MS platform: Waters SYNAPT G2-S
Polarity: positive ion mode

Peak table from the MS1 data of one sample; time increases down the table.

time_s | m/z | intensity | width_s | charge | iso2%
366 | 542.2254 | 8.4e3 | 16 | - | -
366 | 439.3182 | 7.8e3 | 47 | 1 | -
366 | 526.2522 | 6.6e3 | 16 | - | -
366 | 648.2937 | 6.2e3 | 16 | - | -
366 | 177.1634 | 5.8e3 | 21 | - | -
366 | 421.3082 | 5.5e3 | 47 | - | -
366 | 302.1952 | 4.9e3 | 25 | - | -
366 | 429.2964 | 4.6e3 | 16 | - | -
366 | 690.3296 | 4.4e3 | 56 | 1 | -
366 | 165.1019 | 3.8e3 | 12 | - | -
366 | 457.3283 | 3.7e3 | 42 | - | -
366 | 495.2598 | 3.1e3 | 43 | - | -
366 | 510.2780 | 2.5e3 | 29 | - | -
366 | 393.3123 | 2.2e3 | 54 | - | -
366 | 663.3196 | 2.2e3 | 76 | - | -
366 | 127.1230 | 2.1e3 | 21 | - | -
366 | 390.2708 | 1.4e3 | 21 | - | -
371 | 526.3114 | 1.1e4 | 17 | - | -
371 | 608.2358 | 1.0e4 | 17 | - | -
371 | 385.2719 | 8.6e3 | 26 | - | -
371 | 592.2617 | 7.5e3 | 17 | - | -
371 | 626.3111 | 6.6e3 | 26 | 1 | -
371 | 528.2685 | 6.4e3 | 21 | - | -
371 | 584.2356 | 4.5e3 | 17 | - | -
371 | 548.2946 | 3.8e3 | 24 | - | -
371 | 359.2568 | 3.1e3 | 47 | - | -
371 | 474.3223 | 1.5e3 | 24 | - | -
375 | 659.2559 | 1.0e4 | 26 | 1 | -
375 | 643.2832 | 8.0e3 | 22 | - | -
375 | 645.3283 | 7.8e3 | 17 | - | -
375 | 585.2804 | 5.7e3 | 22 | - | -
375 | 269.2257 | 5.0e3 | 26 | - | -
375 | 645.2961 | 2.7e3 | 17 | - | -
375 | 563.3311 | 2.5e3 | 34 | - | -
375 | 635.3699 | 1.3e3 | 17 | - | -
380 | 581.3046 | 1.1e4 | 22 | - | -
380 | 621.3000 | 9.3e3 | 22 | - | -
380 | 639.2871 | 7.4e3 | 26 | - | -
380 | 623.3130 | 6.9e3 | 22 | - | -
380 | 329.0249 | 6.8e3 | 21 | - | -
380 | 269.0874 | 6.6e3 | 17 | - | -
380 | 120.0193 | 6.5e3 | 17 | - | -
380 | 344.9990 | 5.7e3 | 21 | - | -
380 | 176.9998 | 5.1e3 | 17 | - | -
380 | 235.0134 | 4.2e3 | 21 | - | -
383 | 611.2559 | 6.4e3 | 21 | - | -
383 | 595.2811 | 5.4e3 | 17 | - | -
383 | 337.2741 | 2.4e3 | 17 | - | -
383 | 313.0509 | 2.3e3 | 17 | - | -
383 | 328.1745 | 1.5e3 | 17 | - | -
383 | 367.0554 | 1.4e3 | 17 | - | -
383 | 612.1804 | 1.2e3 | 17 | - | -
388 | 448.3037 | 1.0e4 | 21 | - | -
388 | 305.1597 | 9.9e3 | 17 | - | -
388 | 580.3378 | 7.3e3 | 21 | - | -
388 | 531.2937 | 6.6e3 | 16 | - | -
388 | 513.2829 | 5.5e3 | 43 | - | -
388 | 483.2925 | 4.4e3 | 38 | - | -
388 | 532.2976 | 3.8e3 | 34 | - | -
388 | 549.3048 | 3.7e3 | 24 | - | -
388 | 784.3761 | 2.7e3 | 17 | - | -
388 | 602.3502 | 2.6e3 | 16 | - | -
388 | 599.2643 | 2.1e3 | 17 | - | -
388 | 607.3046 | 1.9e3 | 42 | - | -
388 | 607.3408 | 1.5e3 | 29 | - | -
388 | 341.0166 | 1.4e3 | 92 | - | -
392 | 423.1959 | 9.3e3 | 26 | - | -
392 | 173.0807 | 8.0e3 | 21 | - | -
392 | 549.2434 | 7.0e3 | 25 | - | -
392 | 465.2603 | 4.9e3 | 21 | - | -
392 | 301.1169 | 2.6e3 | 21 | - | -
392 | 663.3082 | 2.3e3 | 38 | - | -
392 | 648.3674 | 2.2e3 | 30 | - | -
395 | 576.2340 | 1.0e4 | 21 | 1 | -
395 | 542.2499 | 9.7e3 | 16 | 1 | -
395 | 150.0775 | 8.8e3 | 12 | - | -
395 | 710.1205 | 8.2e3 | 21 | 1 | 28
395 | 442.2934 | 7.5e3 | 21 | - | -
395 | 149.0596 | 5.9e3 | 16 | - | -
395 | 678.1715 | 5.7e3 | 21 | - | -
395 | 495.2862 | 3.8e3 | 12 | - | -
395 | 516.1146 | 3.4e3 | 16 | - | -
395 | 423.1608 | 3.3e3 | 21 | - | -
395 | 806.5641 | 2.1e3 | 66 | - | -
395 | 589.3338 | 1.8e3 | 29 | - | -
395 | 560.2599 | 1.7e3 | 47 | - | -
395 | 288.1794 | 1.7e3 | 34 | - | -
395 | 283.1221 | 1.5e3 | 46 | - | -
400 | 613.2793 | 1.2e4 | 21 | - | -
400 | 625.3562 | 1.1e4 | 21 | 1 | -
400 | 466.2793 | 1.1e4 | 17 | - | -
400 | 645.3294 | 1.0e4 | 12 | - | -
400 | 642.1506 | 9.8e3 | 16 | - | -
400 | 183.1164 | 9.0e3 | 21 | - | -
400 | 141.0690 | 8.9e3 | 21 | - | -
400 | 420.2184 | 8.6e3 | 17 | - | -
400 | 700.3095 | 8.4e3 | 21 | 1 | -
400 | 484.2471 | 8.3e3 | 21 | - | -
400 | 395.2540 | 8.3e3 | 21 | - | -
400 | 533.3226 | 8.2e3 | 21 | - | -
400 | 643.1556 | 7.7e3 | 21 | - | -
400 | 516.2972 | 7.6e3 | 21 | - | -
400 | 208.0636 | 7.3e3 | 12 | - | -
400 | 352.1568 | 7.2e3 | 16 | - | -
400 | 293.2254 | 7.1e3 | 26 | - | -
400 | 179.0852 | 7.0e3 | 21 | - | -
400 | 295.2051 | 6.6e3 | 21 | - | -
400 | 299.0540 | 6.5e3 | 16 | - | -
400 | 305.1848 | 6.4e3 | 21 | - | -
400 | 354.1728 | 6.2e3 | 21 | - | -
400 | 165.0699 | 6.1e3 | 16 | - | -
400 | 191.0846 | 5.9e3 | 14 | - | -
400 | 623.3456 | 5.8e3 | 21 | - | -
400 | 644.1511 | 4.9e3 | 21 | - | -
400 | 460.3039 | 4.8e3 | 26 | 1 | -
400 | 557.3242 | 4.8e3 | 25 | - | -
400 | 429.2386 | 4.6e3 | 17 | - | -
400 | 547.3545 | 4.4e3 | 17 | - | -
400 | 152.0620 | 3.8e3 | 16 | - | -
400 | 277.1942 | 3.5e3 | 21 | - | -
400 | 366.1715 | 3.5e3 | 25 | - | -
400 | 634.2071 | 3.2e3 | 16 | - | -
400 | 476.2997 | 3.1e3 | 29 | - | -
400 | 185.0972 | 2.9e3 | 22 | - | -
400 | 458.3460 | 2.9e3 | 16 | - | -
400 | 529.2897 | 2.8e3 | 55 | - | -
400 | 684.3354 | 2.8e3 | 21 | - | -
400 | 138.0915 | 2.4e3 | 17 | - | -
400 | 568.3358 | 2.2e3 | 68 | - | -
400 | 189.1271 | 2.1e3 | 17 | - | -
400 | 571.3240 | 2.0e3 | 34 | - | -
400 | 184.0738 | 1.9e3 | 55 | - | -
400 | 463.2375 | 1.9e3 | 21 | - | -
400 | 428.2801 | 1.8e3 | 30 | - | -
400 | 588.3328 | 1.0e3 | 30 | - | -
404 | 132.0808 | 6.8e3 | 17 | - | -
404 | 143.0727 | 6.8e3 | 12 | - | -
404 | 179.0674 | 6.3e3 | 26 | - | -
404 | 142.0650 | 5.8e3 | 22 | - | -
404 | 468.2470 | 5.2e3 | 30 | - | -
404 | 115.0542 | 3.1e3 | 21 | - | -
404 | 751.2280 | 1.2e3 | 25 | - | -
409 | 799.2541 | 7.8e3 | 14 | - | -
409 | 404.1596 | 6.8e3 | 30 | - | -
409 | 531.2975 | 5.0e3 | 30 | - | -
409 | 259.0960 | 3.3e3 | 37 | - | -
409 | 330.2012 | 2.1e3 | 17 | - | -
409 | 112.1118 | 1.6e3 | 17 | - | -
413 | 501.3298 | 4.7e3 | 16 | - | -
413 | 473.0827 | 4.4e3 | 33 | - | -
413 | 537.3515 | 3.4e3 | 26 | - | -
413 | 559.3341 | 2.9e3 | 35 | - | -
413 | 486.5014 | 1.1e3 | 83 | - | -
418 | 638.1915 | 1.0e4 | 16 | 1 | 56
418 | 332.2057 | 8.9e3 | 26 | - | -
418 | 546.3512 | 8.8e3 | 17 | - | -
418 | 377.0946 | 7.8e3 | 12 | - | -
418 | 323.1246 | 7.0e3 | 26 | - | -
418 | 360.3613 | 6.2e3 | 231 | - | -
418 | 647.3898 | 6.0e3 | 12 | - | -
418 | 214.0920 | 5.0e3 | 26 | - | -
418 | 271.0596 | 4.8e3 | 38 | - | -
418 | 454.3137 | 4.3e3 | 21 | 1 | -
418 | 413.3035 | 3.4e3 | 30 | - | -
418 | 176.0654 | 2.6e3 | 26 | - | -
418 | 170.0486 | 2.1e3 | 26 | - | -
418 | 266.1617 | 1.9e3 | 21 | - | -
418 | 280.0959 | 1.7e3 | 176 | - | -
418 | 287.2426 | 1.3e3 | 38 | - | -
418 | 200.1758 | 1.0e3 | 34 | - | -
421 | 615.3121 | 9.0e3 | 21 | 1 | -
421 | 562.3223 | 6.0e3 | 21 | 1 | -
421 | 612.3645 | 4.9e3 | 16 | - | -
421 | 760.2901 | 4.3e3 | 30 | - | -
421 | 282.0482 | 4.0e3 | 17 | - | -
421 | 520.3363 | 3.9e3 | 54 | 1 | -
421 | 162.1125 | 3.9e3 | 21 | - | -
421 | 134.1177 | 3.7e3 | 47 | - | -
421 | 487.3133 | 3.6e3 | 25 | - | -
421 | 381.2491 | 3.6e3 | 17 | - | -
421 | 243.1704 | 3.5e3 | 17 | - | -
421 | 126.0549 | 3.3e3 | 16 | - | -
421 | 561.2917 | 3.2e3 | 12 | - | -
421 | 422.1300 | 3.1e3 | 21 | - | -
421 | 308.2176 | 3.0e3 | 25 | - | -
421 | 844.5205 | 2.6e3 | 17 | - | -
421 | 759.2826 | 2.3e3 | 30 | - | -
421 | 252.1702 | 1.9e3 | 35 | - | -
421 | 249.1337 | 1.6e3 | 71 | - | -
421 | 309.2194 | 1.4e3 | 42 | - | -
421 | 100.0756 | 1.4e3 | 33 | - | -
421 | 585.2817 | 1.3e3 | 33 | - | -
421 | 290.2072 | 1.2e3 | 29 | - | -
421 | 762.2162 | 1.2e3 | 91 | - | -
421 | 365.1581 | 1.1e3 | 33 | - | -
421 | 497.2335 | 1.1e3 | 34 | - | -
425 | 496.3372 | 1.1e4 | 55 | 1 | -
425 | 558.2927 | 7.5e3 | 21 | - | -
425 | 463.1948 | 6.2e3 | 12 | - | -
425 | 471.1967 | 5.3e3 | 16 | - | -
